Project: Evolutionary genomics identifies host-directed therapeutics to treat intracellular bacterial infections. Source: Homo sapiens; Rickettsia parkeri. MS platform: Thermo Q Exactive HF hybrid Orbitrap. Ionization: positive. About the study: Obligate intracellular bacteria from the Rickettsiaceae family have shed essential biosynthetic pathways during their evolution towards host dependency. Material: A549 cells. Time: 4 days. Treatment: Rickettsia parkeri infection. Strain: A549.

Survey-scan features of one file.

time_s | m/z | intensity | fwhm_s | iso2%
630 | 866.8171 | 4.0e6 | 5 | -
630 | 1020.8960 | 3.2e6 | 21 | -
630 | 1263.1715 | 1.8e6 | 5 | 57
630 | 220.1959 | 8.0e5 | 6 | -
630 | 908.8550 | 6.6e6 | 7 | -
630 | 828.7904 | 5.3e6 | 5 | -
630 | 537.5360 | 2.2e6 | 6 | -
630 | 843.6844 | 1.3e6 | 5 | -
630 | 561.5245 | 1.1e6 | 6 | -
630 | 1237.1549 | 9.4e5 | 3 | -
630 | 571.5520 | 7.9e5 | 3 | -
630 | 792.7451 | 7.8e5 | 4 | -
631 | 523.4724 | 5.3e6 | 5 | -
631 | 956.8069 | 3.8e6 | 5 | -
631 | 838.7768 | 8.3e5 | 4 | -
631 | 880.8263 | 3.8e6 | 5 | -
631 | 885.8609 | 1.2e6 | 4 | -
631 | 822.3140 | 9.7e5 | 3 | -
631 | 570.5477 | 2.1e6 | 5 | -
631 | 849.3092 | 1.1e6 | 3 | -
632 | 848.8473 | 8.4e6 | 8 | -
632 | 957.8093 | 3.1e6 | 5 | -
632 | 848.8931 | 2.5e6 | 8 | -
632 | 228.1053 | 1.4e6 | 6 | -
632 | 229.7143 | 8.4e5 | 4 | -
632 | 879.8179 | 4.5e6 | 8 | -
632 | 935.8761 | 3.8e6 | 8 | -
632 | 924.8569 | 1.5e6 | 6 | -
632 | 482.4058 | 1.2e6 | 8 | -
633 | 849.8693 | 4.4e6 | 9 | -
633 | 848.3503 | 2.0e6 | 9 | -
633 | 850.2206 | 1.9e6 | 3 | -
633 | 921.8060 | 1.2e6 | 7 | -
633 | 824.7150 | 9.3e5 | 6 | -
633 | 301.7964 | 5.6e6 | 6 | -
633 | 826.7681 | 3.0e6 | 6 | -
633 | 855.7287 | 2.7e6 | 10 | -
633 | 869.6993 | 2.2e6 | 8 | -
633 | 909.8571 | 2.0e6 | 7 | -
633 | 874.2986 | 1.4e6 | 2 | -
633 | 258.0977 | 1.2e6 | 17 | -
634 | 1027.8508 | 2.1e6 | 16 | -
634 | 304.1757 | 1.4e6 | 6 | -
634 | 229.7087 | 1.2e6 | 9 | -
634 | 301.7877 | 5.4e6 | 6 | -
634 | 849.8508 | 3.0e6 | 8 | -
634 | 236.2123 | 9.3e5 | 8 | -
635 | 854.7243 | 9.5e6 | 10 | -
635 | 1026.8474 | 2.5e6 | 16 | -
635 | 847.3523 | 2.2e6 | 3 | -
635 | 849.2026 | 2.2e6 | 5 | -
635 | 980.8466 | 1.9e6 | 5 | -
635 | 873.3063 | 1.9e6 | 2 | -
635 | 950.8734 | 1.6e6 | 4 | -
635 | 603.5347 | 7.1e6 | 11 | -
635 | 921.8580 | 5.1e6 | 10 | -
635 | 917.8286 | 5.1e6 | 8 | -
635 | 874.9149 | 2.3e6 | 5 | -
635 | 1046.9117 | 1.8e6 | 17 | -
636 | 300.1447 | 2.2e6 | 10 | -
636 | 850.2164 | 1.3e6 | 3 | -
636 | 236.2181 | 8.6e5 | 5 | -
636 | 348.2017 | 5.0e6 | 48 | -
636 | 551.5032 | 3.9e6 | 9 | -
636 | 961.8907 | 3.7e6 | 9 | -
637 | 304.1754 | 1.8e6 | 3 | -
637 | 228.1052 | 1.3e6 | 4 | -
637 | 612.5561 | 1.2e6 | 4 | -
637 | 913.8054 | 1.0e7 | 16 | -
637 | 874.2943 | 3.0e6 | 4 | -
637 | 875.2527 | 2.6e6 | 6 | -
637 | 850.1753 | 2.1e6 | 6 | -
637 | 873.2931 | 2.0e6 | 2 | -
637 | 547.4724 | 1.3e6 | 14 | -
637 | 242.1208 | 1.2e6 | 19 | -
637 | 482.4055 | 8.3e5 | 4 | -
638 | 939.8209 | 5.9e6 | 14 | -
638 | 876.2580 | 4.3e6 | 5 | -
638 | 601.5194 | 3.5e6 | 6 | -
638 | 604.5386 | 3.5e6 | 11 | -
638 | 830.7591 | 2.9e6 | 11 | -
638 | 896.7175 | 1.8e6 | 11 | -
638 | 874.3452 | 1.4e6 | 6 | -
638 | 1053.9302 | 1.7e6 | 4 | -
638 | 339.2894 | 1.2e6 | 10 | -
638 | 1475.0644 | 1.0e6 | 5 | -
639 | 901.2890 | 1.5e6 | 6 | -
639 | 982.8225 | 4.8e6 | 4 | -
639 | 225.1962 | 4.3e6 | 14 | -
639 | 900.9066 | 2.8e6 | 6 | -
639 | 874.9146 | 2.1e6 | 3 | -
639 | 921.8130 | 1.1e6 | 8 | -
639 | 875.8695 | 2.9e6 | 4 | -
639 | 895.7143 | 2.4e6 | 10 | -
639 | 1451.0667 | 1.5e6 | 6 | -
639 | 602.5225 | 1.3e6 | 9 | -
640 | 225.2033 | 2.9e6 | 14 | -
640 | 754.7291 | 1.4e6 | 5 | -
640 | 876.2464 | 1.1e6 | 3 | -
641 | 225.4470 | 2.8e6 | 13 | -
641 | 868.7764 | 1.6e6 | 6 | -
641 | 920.8061 | 1.6e6 | 4 | -
641 | 391.2845 | 1.3e6 | 19 | -
641 | 1503.0980 | 1.2e6 | 6 | -
641 | 938.8161 | 9.7e6 | 14 | -
641 | 958.8224 | 7.2e6 | 5 | -
641 | 894.7918 | 5.1e6 | 6 | -
641 | 1477.0801 | 2.0e6 | 4 | -
641 | 225.4539 | 1.8e6 | 14 | -
641 | 369.3517 | 1.2e6 | 7 | -
641 | 638.6565 | 1.1e6 | 17 | -
641 | 1061.9312 | 1.1e6 | 8 | -
641 | 666.6872 | 9.2e5 | 13 | -
642 | 810.7555 | 2.3e6 | 9 | -
642 | 921.7304 | 1.7e6 | 13 | -
642 | 752.5655 | 9.9e5 | 13 | -
642 | 237.7065 | 8.1e5 | 5 | -
642 | 624.6406 | 1.0e6 | 17 | -
643 | 956.8619 | 5.3e6 | 17 | -
643 | 488.4058 | 8.6e5 | 3 | -
643 | 780.7445 | 1.1e7 | 7 | 20
643 | 851.8263 | 1.6e6 | 4 | -
643 | 864.8372 | 1.4e6 | 8 | -
643 | 763.7179 | 7.8e5 | 6 | -
643 | 1034.9111 | 3.3e6 | 16 | -
643 | 1047.9146 | 1.2e6 | 7 | -
643 | 981.7889 | 1.2e6 | 6 | -
643 | 874.3038 | 1.2e6 | 3 | -
643 | 521.4570 | 8.7e5 | 5 | -
644 | 965.8342 | 3.7e6 | 13 | -
644 | 509.4934 | 1.9e6 | 7 | -
644 | 623.5036 | 9.2e5 | 8 | -
644 | 533.4935 | 7.8e5 | 9 | -
644 | 955.7744 | 2.3e6 | 6 | -
644 | 662.5722 | 9.1e5 | 14 | -
645 | 850.8203 | 1.8e6 | 7 | -
645 | 841.7261 | 1.3e6 | 6 | -
645 | 818.7605 | 8.6e5 | 6 | -
645 | 482.4056 | 8.4e5 | 13 | -
645 | 880.7814 | 1.0e7 | 5 | -
645 | 932.8070 | 9.1e6 | 6 | -
645 | 561.5245 | 4.2e6 | 8 | -
645 | 1029.8670 | 3.3e6 | 12 | -
645 | 867.7414 | 3.0e6 | 7 | -
645 | 966.8395 | 1.9e6 | 10 | -
645 | 789.7338 | 1.6e6 | 6 | -
645 | 982.7921 | 1.2e6 | 2 | -
645 | 627.5351 | 1.1e6 | 6 | -
645 | 224.1760 | 9.7e5 | 14 | -
646 | 1002.8480 | 8.9e6 | 14 | -
646 | 964.8305 | 4.3e6 | 12 | -
646 | 922.7339 | 1.3e6 | 12 | -
646 | 901.7014 | 1.2e6 | 3 | -
646 | 838.7347 | 8.7e5 | 10 | -
646 | 911.7462 | 7.8e5 | 3 | -
646 | 535.5090 | 6.3e6 | 10 | -
646 | 982.8790 | 3.4e6 | 12 | -
646 | 890.8548 | 3.3e6 | 9 | -
646 | 916.8713 | 2.6e6 | 7 | -
646 | 902.8509 | 2.6e6 | 6 | -
646 | 811.7154 | 1.6e6 | 6 | -
646 | 766.5816 | 1.1e6 | 15 | -
646 | 563.5044 | 1.0e6 | 8 | -
646 | 1028.8635 | 4.3e6 | 13 | -
646 | 877.8425 | 2.2e6 | 7 | -
646 | 991.8485 | 1.9e6 | 7 | -
646 | 562.5281 | 1.9e6 | 10 | -
646 | 1060.9267 | 1.5e6 | 8 | -
646 | 589.5200 | 1.1e6 | 7 | -
646 | 222.1967 | 9.2e5 | 9 | -
647 | 837.7322 | 1.6e6 | 8 | -
647 | 947.7460 | 1.2e6 | 8 | -
647 | 993.8566 | 1.1e6 | 8 | -
647 | 927.7121 | 1.1e6 | 3 | -
647 | 1011.8580 | 9.2e5 | 7 | -
647 | 649.5197 | 8.7e5 | 9 | -
647 | 891.8591 | 2.0e6 | 7 | -
647 | 815.7493 | 8.4e5 | 7 | -
648 | 876.8369 | 3.6e6 | 8 | -
648 | 526.4320 | 8.5e5 | 4 | -
648 | 931.7733 | 9.9e6 | 10 | -
648 | 984.8381 | 4.4e6 | 5 | -
648 | 893.7561 | 3.0e6 | 7 | -
648 | 231.7001 | 2.6e6 | 10 | -
648 | 990.8453 | 2.4e6 | 12 | -
648 | 231.9509 | 1.7e6 | 10 | -
648 | 994.8697 | 9.4e5 | 2 | -
648 | 861.8064 | 8.4e5 | 9 | -
648 | 871.7948 | 8.2e5 | 7 | -
649 | 1023.9151 | 4.4e6 | 9 | -
649 | 900.9064 | 1.9e6 | 4 | -
649 | 231.7075 | 1.5e6 | 10 | -
649 | 992.8523 | 1.1e6 | 7 | -
649 | 681.4843 | 1.0e6 | 10 | -
649 | 231.9580 | 9.8e5 | 13 | -
649 | 844.7752 | 8.3e5 | 4 | -
649 | 1036.9270 | 5.6e6 | 9 | 30
649 | 610.5408 | 1.0e6 | 14 | -
649 | 1013.9209 | 9.6e5 | 10 | -
649 | 640.5873 | 8.7e5 | 13 | -
